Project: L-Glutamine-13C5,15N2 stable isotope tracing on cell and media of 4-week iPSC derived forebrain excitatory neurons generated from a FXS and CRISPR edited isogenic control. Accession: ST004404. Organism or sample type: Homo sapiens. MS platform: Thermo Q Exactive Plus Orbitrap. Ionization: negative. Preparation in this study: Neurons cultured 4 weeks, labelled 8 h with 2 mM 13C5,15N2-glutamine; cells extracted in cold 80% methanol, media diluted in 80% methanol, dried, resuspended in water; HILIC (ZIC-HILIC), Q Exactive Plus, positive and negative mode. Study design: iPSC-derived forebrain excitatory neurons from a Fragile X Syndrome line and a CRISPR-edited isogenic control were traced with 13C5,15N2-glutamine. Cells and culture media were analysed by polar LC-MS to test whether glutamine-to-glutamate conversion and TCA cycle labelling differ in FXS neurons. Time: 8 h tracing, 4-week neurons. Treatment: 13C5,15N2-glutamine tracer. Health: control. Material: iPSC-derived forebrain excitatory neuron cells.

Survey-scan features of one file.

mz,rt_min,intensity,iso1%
257.079,9.20,1.3e5,-
253.121,9.20,1.2e5,-
280.096,9.20,1.2e5,-
117.020,9.22,5.3e5,-
144.019,9.22,2.4e5,-
215.068,9.22,1.8e5,-
121.059,9.22,1.7e5,-
181.051,9.22,1.7e5,-
195.067,9.22,1.6e5,-
163.050,9.22,1.6e5,-
273.111,9.22,1.5e5,-
226.110,9.22,1.4e5,-
197.046,9.22,1.3e5,-
145.040,9.22,1.2e5,-
141.020,9.22,1.1e5,-
211.062,9.22,1.1e5,-
188.065,9.22,1.1e5,-
201.041,9.22,1.1e5,-
252.089,9.22,1.0e5,-
245.116,9.22,9.8e4,-
189.089,9.22,9.6e4,-
178.081,9.22,9.2e4,-
147.019,9.22,8.9e4,-
248.079,9.22,8.8e4,-
145.013,9.25,2.6e5,-
260.999,9.25,1.3e5,-
112.003,9.25,1.0e5,-
101.034,9.25,9.4e4,-
165.066,9.25,9.3e4,-
94.040,9.27,2.4e5,-
173.957,9.27,2.2e5,-
84.019,9.27,2.1e5,-
94.003,9.30,5.6e5,-
239.017,9.30,4.4e5,-
156.066,9.30,9.7e4,-
144.066,9.30,8.9e4,-
247.031,9.32,1.2e5,-
80.010,9.34,8.7e4,-
181.051,9.37,8.8e4,-
209.090,9.39,2.1e5,-
291.094,9.39,1.7e5,-
103.039,9.39,1.3e5,-
140.011,9.39,1.1e5,-
329.133,9.40,7.6e5,14
637.293,9.40,4.4e5,28
135.030,9.42,2.0e5,-
103.002,9.42,1.5e5,-
260.035,9.42,9.2e4,-
117.020,9.44,2.9e5,-
309.156,9.44,2.1e5,8
269.099,9.44,1.1e5,-
105.018,9.54,1.0e5,-
215.032,9.56,1.7e5,-
148.006,9.56,1.2e5,-
138.952,9.56,1.2e5,-
241.031,9.56,1.1e5,-
104.034,9.56,9.5e4,-
163.024,9.58,3.0e5,-
137.027,9.58,2.2e5,-
201.037,9.58,1.9e5,-
115.003,9.58,1.7e5,-
143.035,9.58,1.5e5,-
359.120,9.58,1.4e5,8
221.012,9.58,9.6e4,-
136.023,9.58,9.0e4,-
169.097,9.61,1.9e5,-
200.986,9.61,1.6e5,-
225.985,9.61,1.3e5,-
369.005,9.63,1.1e5,6
401.070,9.66,7.1e5,11
173.007,9.66,2.4e5,-
198.004,9.66,1.4e5,-
423.052,9.66,1.3e5,22
122.966,9.66,9.4e4,-
265.050,9.66,1.6e5,5
347.023,9.68,2.1e5,-
165.018,9.68,1.2e5,-
135.030,9.70,2.4e5,-
239.106,9.70,1.3e5,-
206.068,9.70,1.0e5,-
220.084,9.70,1.0e5,-
131.043,9.70,1.0e5,-
140.965,9.70,8.8e4,-
156.942,9.73,9.3e4,-
228.932,9.75,1.0e5,-
281.108,9.80,6.8e5,21
263.097,9.80,2.0e5,-
191.019,9.80,1.1e5,-
251.097,9.82,1.1e5,-
319.100,9.82,9.4e4,-
357.140,9.85,5.3e5,12
173.104,9.90,1.4e5,-
357.127,9.90,1.3e5,19
671.323,9.90,3.1e5,27
693.305,9.90,1.9e5,25
291.168,9.92,3.4e5,13
245.125,9.92,1.9e5,-
195.125,9.92,8.8e4,-
643.317,9.97,5.2e5,30
349.162,9.97,3.4e5,18
481.117,9.97,1.5e5,-
119.034,9.97,9.7e4,-
173.092,9.97,9.7e4,-
307.137,9.97,9.3e4,-
665.299,9.97,3.2e5,24
293.136,9.97,2.2e5,-
167.118,9.99,3.7e5,-
477.190,9.99,2.7e5,25
125.107,9.99,2.7e5,-
245.151,9.99,9.0e4,-
155.118,9.99,8.9e4,-
637.293,10.02,4.2e5,27
143.035,10.02,9.9e4,-
370.147,10.02,1.4e5,-
117.019,10.06,2.3e5,-
147.030,10.06,2.1e5,-
109.003,10.06,1.0e5,-
347.131,10.07,8.7e4,36
329.133,10.09,5.8e5,13
217.119,10.09,4.1e5,-
209.090,10.09,1.1e5,-
649.268,10.09,9.7e4,28
405.129,10.09,8.6e4,-
291.094,10.09,1.4e5,-
117.019,10.14,1.8e5,-
135.030,10.16,1.8e5,-
143.035,10.16,1.1e5,-
117.055,10.18,9.0e4,-
563.123,10.18,8.8e4,22
425.081,10.19,9.8e4,13
185.118,10.21,8.9e4,-
199.969,10.23,2.9e5,-
118.997,10.23,1.3e5,-
220.064,10.23,1.0e5,-
462.115,10.26,1.3e5,28
143.035,10.26,1.1e5,-
219.562,10.28,4.9e5,-
173.957,10.28,2.1e5,-
411.199,10.28,1.2e5,-
474.195,10.28,1.4e5,16
154.946,10.30,6.2e5,-
265.148,10.30,1.0e5,-
135.030,10.35,1.5e5,-
96.968,10.38,2.7e5,-
162.959,10.38,2.5e5,-
180.957,10.38,1.8e5,-
174.954,10.38,1.4e5,-
232.925,10.40,2.5e5,-
321.167,10.40,1.3e5,-
228.932,10.40,1.3e5,-
78.958,10.45,1.6e5,-
140.965,10.45,1.2e5,-
122.966,10.47,1.1e5,-
80.010,10.47,9.0e4,-
251.105,10.50,1.1e5,-
178.073,10.50,1.1e5,-
215.057,10.50,8.9e4,-
143.035,10.55,1.4e5,-
282.994,10.55,1.2e5,-
152.082,10.55,8.8e4,-
209.976,10.57,1.8e5,-
119.035,10.57,8.8e4,-
206.068,10.57,8.8e4,-
135.038,10.57,8.7e4,-
290.947,10.59,9.8e4,-
110.969,10.62,4.2e5,-
200.965,10.62,3.5e5,-
270.939,10.62,2.2e5,-
150.962,10.62,1.5e5,-
128.967,10.62,1.2e5,-
262.953,10.62,1.2e5,-
89.990,10.62,1.1e5,-
198.954,10.62,1.0e5,-
138.987,10.62,9.0e4,-
84.019,10.62,8.8e4,-
168.960,10.62,8.7e4,-
366.927,10.62,1.6e5,11
289.949,10.62,1.5e5,23
287.954,10.64,3.4e5,-
118.997,10.69,1.7e5,-
208.937,10.69,1.2e5,-
389.986,10.69,1.1e5,-
390.982,10.70,4.0e5,11
312.008,10.70,3.0e5,-
118.941,10.72,7.5e5,-
146.024,10.72,1.2e5,-
270.926,10.72,1.1e5,-
96.955,10.74,1.9e5,-
238.891,10.74,1.9e5,-
129.018,10.74,1.5e5,-
138.970,10.76,7.2e5,-
117.020,10.76,3.3e5,-
232.084,10.76,1.7e5,-
220.084,10.76,1.5e5,-
232.883,10.76,1.5e5,-
109.003,10.76,1.2e5,-
181.051,10.76,1.0e5,-
165.066,10.76,8.7e4,-
336.859,10.79,5.6e5,-
97.958,10.79,3.0e5,-
98.963,10.79,2.9e5,-
456.809,10.79,2.5e5,-
218.905,10.79,2.1e5,-
176.916,10.79,2.0e5,-
136.939,10.79,1.7e5,-
79.956,10.79,1.6e5,-
196.931,10.79,1.5e5,-
434.814,10.79,1.3e5,-
314.877,10.79,1.2e5,-
213.186,10.79,1.1e5,-
236.884,10.79,1.0e5,-
154.086,10.79,9.4e4,-
330.842,10.79,1.1e5,-
314.865,10.81,2.8e5,18
190.062,10.81,1.7e5,-
195.926,10.81,1.4e5,-
131.043,10.81,1.1e5,-
175.936,10.81,1.0e5,-
254.894,10.81,9.7e4,-
72.992,10.81,9.6e4,-
96.990,10.84,1.1e5,-
216.897,10.84,9.7e4,-
96.928,10.84,9.3e4,-
172.051,10.86,2.0e5,-
230.105,10.86,2.0e5,-
176.932,10.86,1.5e5,-
244.084,10.86,1.3e5,-
220.084,10.86,1.3e5,-
358.841,10.86,1.2e5,-
238.879,10.86,1.1e5,-
164.065,10.86,1.1e5,-
215.057,10.86,1.0e5,-
234.100,10.86,1.0e5,-
121.059,10.86,1.0e5,-
229.073,10.86,9.9e4,-
222.078,10.86,9.4e4,-
266.116,10.86,8.9e4,-
144.066,10.86,8.6e4,-
240.089,10.86,1.5e5,-
258.100,10.86,9.5e4,-
93.008,10.88,7.5e5,-
172.062,10.88,7.0e5,-
187.062,10.88,6.7e5,-
160.051,10.88,5.9e5,-
177.077,10.88,5.8e5,-
202.073,10.88,5.2e5,-
173.046,10.88,5.2e5,-
146.035,10.88,5.0e5,-
198.078,10.88,4.9e5,-
116.024,10.88,4.6e5,-
216.089,10.88,4.6e5,-
201.078,10.88,4.5e5,-
190.073,10.88,4.5e5,-
252.915,10.88,4.4e5,-
164.046,10.88,4.3e5,-
184.062,10.88,3.9e5,-
214.073,10.88,3.8e5,-
210.078,10.88,3.7e5,-
174.067,10.88,3.7e5,-
117.020,10.88,3.5e5,-
228.089,10.88,3.4e5,-
158.046,10.88,3.4e5,-
185.083,10.88,3.4e5,-
123.019,10.88,3.4e5,-
178.061,10.88,3.3e5,-
150.030,10.88,3.3e5,-
135.030,10.88,3.3e5,-
225.089,10.88,3.2e5,-
188.057,10.88,3.1e5,-
183.067,10.88,3.0e5,-
203.093,10.88,2.9e5,-
196.062,10.88,2.9e5,-
174.078,10.88,2.9e5,-
203.057,10.88,2.8e5,-
200.094,10.88,2.7e5,-
147.030,10.88,2.7e5,-
159.030,10.88,2.7e5,-
205.073,10.88,2.6e5,-
132.019,10.88,2.6e5,-
156.056,10.88,2.6e5,-
212.094,10.88,2.6e5,-
191.093,10.88,2.6e5,-
160.062,10.88,2.6e5,-
243.100,10.88,2.5e5,4
211.073,10.88,2.5e5,-
89.013,10.88,2.5e5,-
158.035,10.88,2.5e5,-
165.077,10.88,2.5e5,-
217.073,10.88,2.4e5,-
199.062,10.88,2.4e5,-
200.057,10.88,2.4e5,-
137.046,10.88,2.4e5,-
142.040,10.88,2.3e5,-
169.051,10.88,2.3e5,-
226.073,10.88,2.3e5,3
104.024,10.88,2.2e5,-
155.035,10.88,2.2e5,-
162.078,10.88,2.1e5,-
176.046,10.88,2.1e5,-
232.084,10.88,2.1e5,-
151.062,10.88,2.1e5,-
241.084,10.88,2.1e5,3
176.082,10.88,2.0e5,-
180.077,10.88,2.0e5,-
199.073,10.88,2.0e5,-
149.035,10.88,2.0e5,-
177.041,10.88,2.0e5,-
115.014,10.88,1.9e5,-
255.100,10.88,1.9e5,5
118.004,10.88,1.9e5,-
182.047,10.88,1.8e5,-
162.030,10.88,1.8e5,-
219.088,10.88,1.7e5,-
242.105,10.88,1.7e5,-
188.094,10.88,1.7e5,-
170.046,10.88,1.7e5,-
229.084,10.88,1.7e5,4
176.057,10.88,1.7e5,-
218.068,10.88,1.7e5,-
97.003,10.88,1.7e5,-
215.093,10.88,1.6e5,-
218.104,10.88,1.6e5,-
207.088,10.88,1.6e5,-
246.100,10.88,1.6e5,-
224.094,10.88,1.6e5,-
270.926,10.88,1.6e5,-
115.029,10.88,1.5e5,-
269.116,10.88,1.5e5,-
146.046,10.88,1.5e5,-
189.041,10.88,1.5e5,-
144.019,10.88,1.5e5,-
213.078,10.88,1.5e5,-
223.074,10.88,1.4e5,-
143.035,10.88,1.4e5,-
192.077,10.88,1.4e5,-
119.035,10.88,1.3e5,-
239.106,10.88,1.3e5,5
187.073,10.88,1.3e5,-
253.085,10.88,1.3e5,-
257.116,10.88,1.3e5,-
230.068,10.88,1.3e5,-
212.057,10.88,1.2e5,-
201.089,10.88,1.2e5,-
267.100,10.88,1.2e5,7
178.073,10.88,1.1e5,-
186.067,10.88,1.1e5,-
197.083,10.88,1.1e5,-
206.068,10.88,1.1e5,-
163.050,10.88,1.1e5,-
231.089,10.88,1.1e5,-
215.068,10.88,1.1e5,-
227.105,10.88,1.1e5,-
249.090,10.88,1.1e5,-
227.069,10.88,1.0e5,-
257.079,10.88,1.0e5,-
207.014,10.88,9.9e4,-
294.111,10.88,9.9e4,-
168.041,10.88,9.9e4,-
194.057,10.88,9.8e4,-
195.067,10.88,9.8e4,-
180.041,10.88,9.6e4,-
151.070,10.88,9.6e4,-
197.057,10.88,9.6e4,-
188.082,10.88,9.4e4,-
174.041,10.88,9.3e4,-
168.077,10.88,9.0e4,-
271.095,10.88,8.9e4,-
139.014,10.88,8.9e4,-
268.096,10.88,8.8e4,-
256.084,10.88,8.7e4,-
260.873,10.89,9.6e4,-
94.003,10.91,3.9e5,-
390.982,10.91,2.4e5,-
135.019,10.91,2.2e5,-
158.934,10.91,2.2e5,-
173.008,10.91,1.2e5,-
123.030,10.91,1.2e5,-
311.169,10.91,2.4e5,-
325.185,10.91,2.3e5,21
406.903,10.91,1.3e5,15
265.148,10.91,1.1e5,-
339.200,10.91,1.0e5,-
215.009,10.93,1.0e5,-
119.035,10.96,8.7e4,-
239.101,11.00,1.5e5,-
217.119,11.00,1.0e5,-
232.925,11.03,2.2e5,-
117.020,11.05,2.3e5,-
96.968,11.08,2.8e5,-
152.072,11.08,1.1e5,-
140.965,11.13,1.4e5,-
117.020,11.22,2.3e5,-
117.020,11.34,2.5e5,-
246.930,11.34,1.1e5,-
143.035,11.34,8.8e4,-
143.035,11.54,1.0e5,-
131.081,11.61,1.4e5,-
115.058,11.61,1.0e5,-
228.932,11.63,1.8e5,-
76.003,11.63,1.0e5,-
